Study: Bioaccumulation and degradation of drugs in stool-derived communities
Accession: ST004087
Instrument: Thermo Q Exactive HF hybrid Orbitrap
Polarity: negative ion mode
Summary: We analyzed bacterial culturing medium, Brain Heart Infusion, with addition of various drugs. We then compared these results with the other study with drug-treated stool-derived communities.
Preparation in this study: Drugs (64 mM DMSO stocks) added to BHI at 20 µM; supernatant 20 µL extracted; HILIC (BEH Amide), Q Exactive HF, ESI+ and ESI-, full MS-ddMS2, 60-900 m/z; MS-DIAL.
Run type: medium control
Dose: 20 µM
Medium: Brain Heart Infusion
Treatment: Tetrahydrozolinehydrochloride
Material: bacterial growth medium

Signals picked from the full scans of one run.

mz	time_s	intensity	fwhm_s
111.007	105	1.3e5	2
80.964	105	1.3e5	4
281.088	105	1.3e6	6
541.173	105	1.3e6	3
188.002	105	1.1e6	5
78.025	105	1.1e6	4
78.023	105	1.1e6	4
366.014	105	7.8e5	4
458.146	105	7.6e5	3
94.994	105	5.9e5	36
408.116	105	4.4e5	3
474.094	105	3.8e5	3
273.146	105	3.8e5	4
364.067	105	3.6e5	3
201.034	105	3.1e5	3
540.177	105	3.1e5	3
200.070	105	2.6e5	4
127.051	105	2.4e5	3
421.135	105	2.4e5	2
292.083	105	2.3e5	3
475.159	105	2.2e5	3
425.143	105	1.8e5	4
267.010	105	1.7e5	10
341.085	105	1.6e5	3
78.275	105	1.6e5	4
181.061	105	1.5e5	3
617.230	105	1.5e5	7
78.274	105	1.5e5	4
349.013	105	1.5e5	15
363.029	105	1.5e5	13
412.089	105	1.4e5	4
352.048	105	1.4e5	4
241.113	105	1.3e5	3
79.956	105	1.3e5	3
595.285	105	1.3e5	3
289.012	105	1.3e5	5
321.109	106	8.6e5	2
136.991	106	5.2e5	6
411.225	106	5.0e5	6
401.151	106	4.9e5	5
526.227	106	3.8e5	3
412.020	106	3.6e5	4
267.060	106	3.2e5	4
358.198	106	2.7e5	6
263.104	106	2.2e5	4
116.542	106	1.8e5	3
428.204	106	1.8e5	2
349.075	106	1.8e5	5
192.033	106	1.7e5	4
314.136	106	1.7e5	5
187.018	106	1.7e5	4
212.070	106	1.5e5	3
465.072	106	1.4e5	3
72.992	106	1.4e5	5
216.033	106	1.3e5	4
394.097	106	1.3e5	3
173.926	106	1.2e5	6
291.099	106	9.0e5	3
61.987	106	8.3e5	2
350.051	106	4.2e5	3
146.045	106	2.7e5	12
190.072	106	2.6e5	3
132.029	106	2.0e5	7
174.022	106	2.0e5	5
404.088	106	1.8e5	3
269.115	106	1.8e5	5
247.039	106	1.7e5	4
385.173	106	1.6e5	3
189.931	106	1.5e5	9
290.034	106	1.3e5	5
354.106	107	4.8e5	6
310.998	107	1.6e5	5
202.018	107	1.5e5	2
190.018	107	1.3e5	10
167.001	107	1.3e5	5
328.188	107	8.3e5	6
75.008	107	6.3e5	2
362.092	107	4.2e5	4
358.145	107	3.5e5	5
453.211	107	2.0e5	3
290.115	107	6.3e5	3
348.178	107	4.7e5	3
386.132	107	3.3e5	6
336.120	107	2.2e5	3
89.024	108	1.5e6	3
146.938	108	1.2e6	38
356.122	108	5.7e5	6
360.178	108	1.8e5	3
312.189	108	1.3e5	3
162.042	108	4.4e5	3
343.110	108	3.0e5	4
141.019	108	1.7e5	3
362.193	108	1.4e5	3
173.104	108	1.4e5	8
250.057	109	3.1e5	3
204.051	109	2.3e5	3
294.028	109	2.3e5	3
186.113	109	9.6e5	5
165.078	109	5.9e5	3
262.091	109	1.6e5	4
282.156	109	1.5e5	3
211.083	109	1.5e5	3
338.110	109	1.5e5	3
373.173	109	1.3e5	2
224.114	110	5.1e5	3
309.101	110	2.6e5	3
280.068	110	1.8e5	3
350.143	110	1.8e5	3
184.074	110	1.8e5	3
169.061	110	1.7e5	4
312.167	110	1.3e5	2
143.045	110	1.1e6	3
319.078	110	5.5e5	4
241.083	110	5.1e5	8
102.948	110	2.6e5	24
254.124	110	1.4e5	2
424.209	110	1.3e5	3
212.104	110	1.3e5	3
116.071	110	8.4e5	5
245.078	110	5.3e5	3
197.056	110	1.7e5	5
89.024	111	1.4e6	3
425.241	111	1.2e6	9
184.061	111	6.2e5	3
174.933	111	2.4e5	4
405.115	111	1.5e5	3
298.054	111	1.5e5	3
191.997	111	1.3e5	5
745.358	111	8.1e5	4
99.044	111	4.9e5	4
313.114	111	3.1e5	3
245.114	111	2.5e5	5
494.201	111	1.6e5	4
244.130	111	1.3e5	3
367.151	111	1.3e5	2
600.250	112	1.4e6	8
255.072	112	5.0e5	4
275.039	112	3.8e5	4
215.049	112	3.6e5	3
261.088	112	2.5e5	3
485.262	112	2.0e5	3
154.062	112	1.8e5	3
508.278	112	1.3e5	4
338.172	113	1.5e6	7
89.024	113	1.3e6	2
229.119	113	4.4e5	9
200.056	113	3.3e5	4
209.104	113	2.0e5	3
474.210	113	1.3e5	3
61.987	113	4.3e5	3
455.168	113	1.7e5	3
389.097	114	5.0e5	3
348.133	114	3.1e5	4
375.152	114	2.7e5	4
437.156	114	1.6e5	3
356.256	114	1.1e6	4
191.001	114	1.1e6	3
231.044	114	9.2e5	10
389.157	114	8.6e5	5
164.057	114	5.9e5	3
426.150	114	5.3e5	4
588.269	114	5.0e5	3
519.210	114	4.4e5	3
551.216	114	3.9e5	3
339.176	114	2.9e5	7
295.091	114	2.0e5	8
152.057	114	1.5e6	3
336.120	114	1.2e6	3
124.062	114	6.7e5	3
209.049	114	4.7e5	3
584.367	114	2.0e5	4
419.113	114	1.4e5	4
262.120	114	1.4e5	5
381.019	114	1.3e5	8
518.226	115	5.7e5	3
441.199	115	4.3e5	3
373.034	115	3.5e5	7
505.267	115	3.3e5	3
566.283	115	3.0e5	4
514.198	115	2.2e5	3
477.197	115	2.0e5	4
228.069	115	1.9e5	5
323.106	115	1.7e5	4
202.037	115	1.6e5	3
226.145	115	1.6e5	5
459.156	115	1.5e5	5
363.029	115	1.4e5	5
396.118	115	1.4e5	6
273.109	115	1.3e5	4
427.137	115	4.9e5	3
271.145	115	4.6e5	2
108.019	115	2.7e5	3
325.081	115	2.4e5	4
370.199	115	2.2e5	3
590.226	115	1.9e5	3
281.025	115	1.3e5	15
209.012	115	1.3e5	6
313.079	115	1.2e5	4
361.162	116	9.2e5	5
152.023	116	7.2e5	3
228.101	116	6.9e5	4
429.145	116	5.7e5	3
353.068	116	4.0e5	2
285.084	116	3.3e5	3
296.957	116	3.3e5	3
113.803	116	2.5e5	3
404.183	116	2.4e5	2
267.010	116	2.0e5	5
113.806	116	1.9e5	3
552.199	116	1.9e5	3
265.065	116	1.8e5	7
349.013	116	1.5e5	4
248.080	116	1.5e5	5
204.070	116	1.5e5	3
351.094	116	1.5e5	5
373.103	116	1.3e5	5
737.246	116	1.3e5	3
191.019	116	1.4e6	17
265.019	116	1.2e6	3
152.986	116	1.1e6	4
263.081	116	1.1e6	5
157.036	116	6.6e5	3
172.097	116	6.0e5	4
472.194	116	5.7e5	4
132.056	116	5.5e5	3
211.028	116	4.5e5	4
175.024	116	4.2e5	11
327.029	116	3.9e5	6
303.060	116	3.6e5	2
311.065	116	3.2e5	4
385.148	116	2.6e5	3
167.001	116	2.4e5	11
135.970	116	2.3e5	10
214.022	116	2.1e5	3
416.204	116	2.0e5	4
263.058	116	2.0e5	4
303.120	116	1.9e5	6
180.033	116	1.6e5	4
305.021	116	1.5e5	4
188.933	116	1.5e5	26
331.023	116	1.4e5	8
129.038	116	1.4e5	24
401.119	116	1.3e5	2
466.148	117	7.4e5	2
61.987	117	5.2e5	3
293.115	117	4.8e5	3
425.205	117	4.1e5	3
82.953	117	2.8e5	9
521.226	117	2.2e5	3
194.012	117	1.8e5	4
181.017	117	1.6e5	6
430.183	117	1.5e5	5
232.082	117	1.3e5	9
352.152	117	1.3e5	6
116.071	117	1.1e6	11
629.237	117	4.6e5	2
429.200	117	4.0e5	3
572.273	117	2.2e5	2
201.088	117	1.4e6	4
101.024	117	7.6e5	12
200.092	117	6.2e5	8
154.980	117	4.7e5	5
174.040	117	4.1e5	14
386.158	117	3.5e5	5
315.081	117	2.5e5	3
494.179	117	2.5e5	3
390.240	117	2.2e5	3
426.236	117	1.5e5	3
188.092	118	6.8e5	8
124.040	118	2.6e5	29
570.351	118	2.5e5	4
131.034	118	2.5e5	8
252.948	118	2.4e5	6
602.321	118	1.7e5	3
181.098	118	1.6e5	3
237.161	118	1.5e5	2
381.152	118	1.5e5	3
94.980	118	5.7e5	2
311.140	118	3.2e5	3
185.056	118	2.2e5	7
173.071	118	1.8e5	2
275.059	118	1.4e5	6
323.092	118	1.4e5	3
255.072	119	1.2e6	3
290.071	119	3.8e5	3
213.034	119	3.8e5	4
219.077	119	3.1e5	4
439.293	119	2.4e5	5
393.098	119	1.6e5	5
269.088	119	1.4e5	4
473.278	119	1.3e5	4
158.045	119	1.1e6	4
225.061	119	1.1e6	7
338.110	119	8.3e5	3
313.114	119	7.9e5	5
294.053	119	3.6e5	6
71.013	119	3.3e5	7
522.303	119	3.1e5	3
378.217	119	2.5e5	4
271.130	119	1.6e5	3
182.068	119	1.6e5	3
163.061	119	1.5e5	4
554.273	119	1.3e5	4
456.233	119	3.7e5	3
114.055	119	2.6e5	5
477.247	119	2.3e5	3
325.152	119	2.1e5	2
149.045	119	1.7e5	7
405.236	119	1.6e5	3
187.018	119	1.5e5	3
285.113	120	4.3e5	3
368.194	120	3.5e5	3
363.129	120	3.2e5	2
157.014	120	2.1e5	8
296.100	120	2.1e5	3
198.077	120	2.0e5	3
169.098	120	1.8e5	2
62.283	120	1.7e5	3
123.056	120	1.6e5	5
186.077	120	1.5e5	7
590.251	120	1.5e5	3
287.110	120	1.3e5	2
94.980	120	1.1e6	3
241.083	120	1.0e6	4
184.072	120	8.7e5	4
298.130	120	5.5e5	3
61.987	120	5.4e5	3
367.105	120	5.0e5	4
493.315	120	4.0e5	3
414.200	120	3.5e5	2
250.133	120	2.5e5	3
404.171	120	2.3e5	3
143.034	120	2.2e5	6
388.209	120	2.2e5	5
530.239	120	2.0e5	3
275.071	120	1.9e5	5
271.145	120	1.9e5	3
62.284	120	1.8e5	2
399.225	120	1.8e5	3
98.035	120	1.7e5	2
431.192	120	1.7e5	4
275.045	120	1.6e5	3
312.132	120	1.5e5	2
468.247	120	1.5e5	6
128.035	121	1.4e6	3
625.303	121	4.5e5	3
242.052	121	4.5e5	7
198.088	121	2.5e5	3
411.108	121	2.1e5	3
366.109	121	1.6e5	3
248.023	121	2.4e5	4
306.157	122	8.9e5	2
68.995	122	8.7e5	13
61.987	122	5.7e5	4
202.072	122	5.2e5	20
279.148	122	5.1e5	2
60.793	122	4.2e5	3
60.792	122	3.9e5	3
343.096	122	3.9e5	3
299.034	122	3.7e5	3
458.263	122	3.4e5	2
690.384	122	3.2e5	2
244.169	122	3.2e5	3
397.209	122	3.1e5	3
306.167	122	2.4e5	2
311.159	122	1.9e5	3
199.181	122	1.8e5	3
406.235	122	1.8e5	5
78.779	122	1.7e5	5
258.052	122	1.5e5	2
427.293	122	1.4e5	3
78.781	122	1.4e5	5
214.083	122	1.5e6	3
340.224	122	1.4e6	8
372.156	122	4.0e5	3
582.315	122	3.7e5	2
354.141	122	3.5e5	4
418.256	122	2.1e5	2
195.113	122	2.0e5	3
450.236	122	1.8e5	3
281.145	122	1.5e5	2
150.055	122	1.3e5	2
316.167	123	6.8e5	3
346.141	123	4.7e5	3
92.006	123	1.5e5	12
887.469	123	8.4e5	3
376.224	123	6.7e5	3
399.261	123	2.8e5	3
247.039	123	4.4e5	3
390.167	123	2.8e5	3
212.092	123	2.3e5	4
496.315	123	2.1e5	3
383.194	123	1.8e5	12
288.070	123	1.3e5	4
283.120	124	1.4e6	2
266.115	124	5.3e5	3
329.126	124	3.6e5	2
216.930	124	3.1e5	6
439.140	124	2.2e5	3
226.862	124	1.3e6	2
